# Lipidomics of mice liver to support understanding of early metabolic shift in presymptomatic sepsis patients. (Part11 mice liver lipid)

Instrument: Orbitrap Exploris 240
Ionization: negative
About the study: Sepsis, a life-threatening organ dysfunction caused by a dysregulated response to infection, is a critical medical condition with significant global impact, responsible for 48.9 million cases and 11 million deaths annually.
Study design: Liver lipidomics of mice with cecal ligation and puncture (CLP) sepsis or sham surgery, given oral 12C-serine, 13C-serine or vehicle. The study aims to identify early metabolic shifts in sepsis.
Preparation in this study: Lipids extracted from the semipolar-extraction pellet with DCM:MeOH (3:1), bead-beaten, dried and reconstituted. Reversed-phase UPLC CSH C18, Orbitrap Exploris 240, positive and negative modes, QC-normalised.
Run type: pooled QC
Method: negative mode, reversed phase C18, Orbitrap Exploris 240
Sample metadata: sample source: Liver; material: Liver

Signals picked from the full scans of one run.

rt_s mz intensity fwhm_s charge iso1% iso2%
91 563.033 1.5e6 5 1 43 29
91 637.052 1.2e6 3 1 49 31
91 581.958 2.3e5 4 1 45 56
91 299.026 2.2e5 4 - - -
91 549.070 4.8e5 4 1 33 15
91 609.059 2.3e5 3 - - -
93 609.036 6.8e5 3 1 42 29
93 493.069 5.2e5 4 1 35 24
93 371.066 4.2e5 3 1 25 18
93 449.043 1.6e5 5 1 34 20
94 655.062 6.1e5 4 1 50 31
95 554.346 1.6e5 5 1 39 -
99 681.096 5.4e5 4 1 58 40
99 655.976 1.7e5 7 1 51 62
100 655.063 5.1e5 3 1 59 41
100 521.083 4.6e5 3 1 49 34
100 691.953 3.2e5 3 1 49 94
100 299.026 2.0e5 7 1 25 14
100 701.982 1.6e5 3 1 49 68
100 733.040 1.5e5 3 1 53 39
100 466.294 1.4e5 3 - - -
103 637.052 9.3e5 7 1 50 33
103 205.840 1.5e5 27 - - -
103 533.040 4.1e5 3 1 35 22
105 609.076 4.7e5 4 - - -
106 596.010 4.8e5 11 1 44 -
106 606.038 1.7e5 11 1 45 29
107 440.027 3.4e5 3 1 37 19
108 445.078 7.1e5 4 1 32 -
108 491.998 3.8e5 4 1 38 54
108 481.969 3.2e5 4 1 36 67
108 371.066 2.9e5 7 1 40 22
108 502.027 2.9e5 4 1 25 15
108 523.056 2.4e5 4 1 29 18
108 487.126 1.8e5 3 1 22 -
109 563.069 3.0e5 4 1 35 27
109 598.007 2.7e5 11 - - -
109 357.013 1.4e5 5 1 28 -
109 607.077 1.3e6 5 1 51 -
109 447.063 3.8e5 5 1 37 26
109 626.002 2.9e5 5 1 55 64
109 610.077 1.6e5 5 1 44 -
113 655.976 3.2e5 5 1 49 59
113 666.005 1.5e5 4 1 58 32
114 221.025 5.2e5 29 1 7 -
114 698.320 4.7e5 4 1 29 -
114 219.845 3.8e5 28 - - -
114 204.974 1.8e5 29 - - -
114 215.868 1.7e5 12 - - -
114 207.837 1.7e5 27 - - -
114 210.950 1.4e6 30 - - -
114 256.955 1.2e6 30 - - -
114 493.242 5.4e5 30 1 31 9
114 636.349 4.4e5 5 1 33 13
114 341.049 4.1e5 30 1 13 -
114 299.002 3.7e5 30 1 10 -
114 221.842 2.5e5 29 - - -
114 766.307 2.1e5 5 1 37 -
114 228.960 2.1e5 30 - - -
114 558.333 1.6e5 5 1 34 33
115 346.018 2.1e5 15 1 16 -
115 254.957 1.7e5 26 - - -
118 299.026 1.6e6 4 - - -
118 371.066 1.2e6 3 1 31 -
118 673.026 9.6e5 9 - - -
118 667.115 5.2e5 8 - - -
118 683.006 3.4e5 10 - - -
118 695.976 3.2e5 10 - - -
118 1113.245 2.2e5 6 - - -
119 1160.164 1.2e6 6 1 92 -
119 663.994 1.1e6 9 1 37 -
119 664.059 8.9e5 6 - - -
119 507.121 5.4e5 3 - - -
119 300.026 4.1e5 5 - - -
119 697.974 3.8e5 5 - - -
119 669.115 3.0e5 6 - - -
120 298.047 1.4e6 4 - - -
120 1162.163 1.3e6 6 1 82 59
120 695.110 9.8e5 7 - - -
120 299.043 7.8e5 4 - - -
120 696.111 7.4e5 5 1 48 -
120 201.071 7.1e5 4 - - -
120 665.063 6.9e5 5 - - -
120 285.065 6.9e5 5 - - -
120 359.084 5.5e5 4 - - -
120 203.074 5.3e5 4 - - -
120 635.059 4.6e5 4 1 40 -
120 618.057 4.4e5 5 - - -
120 606.140 3.4e5 5 - - -
120 227.497 3.2e5 5 - - -
120 694.113 3.0e5 6 - - -
120 723.009 2.9e5 6 - - -
120 681.024 2.6e5 5 - - -
120 753.065 2.6e5 5 - - -
120 243.053 2.3e5 4 - - -
120 431.032 2.1e5 6 - - -
120 373.045 1.8e5 7 - - -
120 662.997 1.2e6 10 - - -
120 610.267 9.4e5 3 - - -
120 548.297 8.2e5 4 - - -
120 719.091 6.9e5 10 1 73 42
120 720.011 6.8e5 8 1 56 57
120 560.134 5.2e5 4 - - -
120 678.253 4.7e5 3 - - -
120 693.134 3.5e5 4 - - -
120 227.493 2.9e5 5 - - -
120 649.089 2.9e5 6 - - -
120 627.103 2.7e5 6 - - -
120 617.115 2.5e5 5 - - -
120 743.133 1.8e5 8 - - -
120 576.863 1.6e5 6 - - -
121 623.109 7.7e5 8 1 43 102
121 666.060 7.6e5 5 1 30 -
121 674.024 6.0e5 8 1 43 -
121 730.040 5.2e5 4 1 57 -
121 615.119 3.2e5 5 - - -
121 668.116 2.7e5 8 - - -
121 587.148 2.3e5 3 - - -
121 668.032 2.1e5 8 - - -
122 933.337 4.5e5 3 1 82 63
122 447.064 2.2e5 2 - - -
122 705.084 1.8e5 3 - - -
122 523.062 7.1e5 3 - - -
122 889.370 5.2e5 3 1 58 -
122 524.062 4.7e5 2 1 48 -
122 619.058 2.5e5 6 - - -
122 454.134 1.4e5 3 - - -
124 683.078 3.9e5 3 1 64 51
124 685.004 1.9e5 5 - - -
124 506.325 1.8e5 4 - - -
124 665.993 1.8e5 5 - - -
124 699.971 1.5e5 5 - - -
125 637.052 5.2e5 5 1 52 32
125 664.082 2.1e5 3 - - -
126 711.071 2.5e5 4 1 57 42
126 577.084 1.2e6 3 1 45 28
126 341.049 2.7e5 5 - - -
126 596.009 2.0e5 4 1 51 70
126 221.842 1.5e5 4 - - -
127 299.002 3.0e5 6 - - -
127 219.845 2.3e5 5 - - -
128 497.092 2.6e5 5 1 45 64
128 346.018 1.7e5 13 - - -
128 493.242 4.9e5 15 - - -
128 671.099 3.2e5 3 1 52 -
128 494.105 2.0e5 3 - - -
128 458.128 1.7e5 7 1 28 -
128 493.111 1.5e5 3 - - -
129 299.026 1.2e6 8 - - -
129 464.163 5.6e5 5 1 29 35
129 474.192 3.8e5 4 1 19 -
129 523.061 2.7e5 5 1 49 -
129 505.051 2.1e5 3 1 35 24
129 357.014 1.9e5 5 1 38 -
129 542.180 1.8e5 4 - - -
129 301.023 1.7e5 8 - - -
129 672.137 1.7e5 4 - - -
130 666.536 1.1e6 3 - - -
130 417.244 1.0e6 4 1 23 7
130 447.064 6.4e5 4 1 37 21
130 495.221 5.9e5 5 1 25 -
130 224.027 4.9e5 5 - - -
130 421.226 4.6e5 4 1 23 -
130 325.184 4.5e5 5 1 18 -
130 311.169 4.3e5 5 1 19 -
130 225.025 4.1e5 5 - - -
130 429.195 3.6e5 3 1 30 -
130 513.226 3.1e5 5 1 28 -
130 803.397 2.7e5 3 1 65 76
130 248.900 2.2e5 16 - - -
130 604.150 2.1e5 3 1 26 -
130 339.200 2.0e5 5 1 29 -
130 683.504 2.0e5 3 1 40 -
130 801.400 1.9e5 3 1 80 -
130 429.266 1.9e5 5 1 23 -
130 297.153 1.9e5 7 - - -
130 575.197 1.9e5 5 - - -
130 277.184 1.8e5 4 - - -
130 291.200 1.8e5 3 - - -
130 459.290 1.4e5 4 - - -
130 372.901 3.9e5 25 - - -
130 297.047 3.9e5 5 1 18 -
130 373.045 3.7e5 5 1 32 26
130 731.507 1.7e5 5 1 49 -
130 310.870 1.6e5 18 - - -
131 431.032 2.1e5 5 1 47 28
132 221.025 3.6e5 14 - - -
132 517.240 1.8e5 7 - - -
132 489.246 1.5e5 7 - - -
132 303.233 9.2e5 4 1 21 -
132 490.111 6.5e5 7 1 24 89
133 584.078 7.3e5 3 1 45 34
133 300.026 2.9e5 7 - - -
133 666.005 2.8e5 3 1 62 28
133 515.190 2.8e5 3 1 23 -
133 432.161 2.2e5 3 1 40 -
133 1044.172 2.1e5 3 - - -
133 465.207 2.1e5 3 1 32 -
133 433.191 1.4e5 4 - - -
133 655.976 6.9e5 3 1 51 61
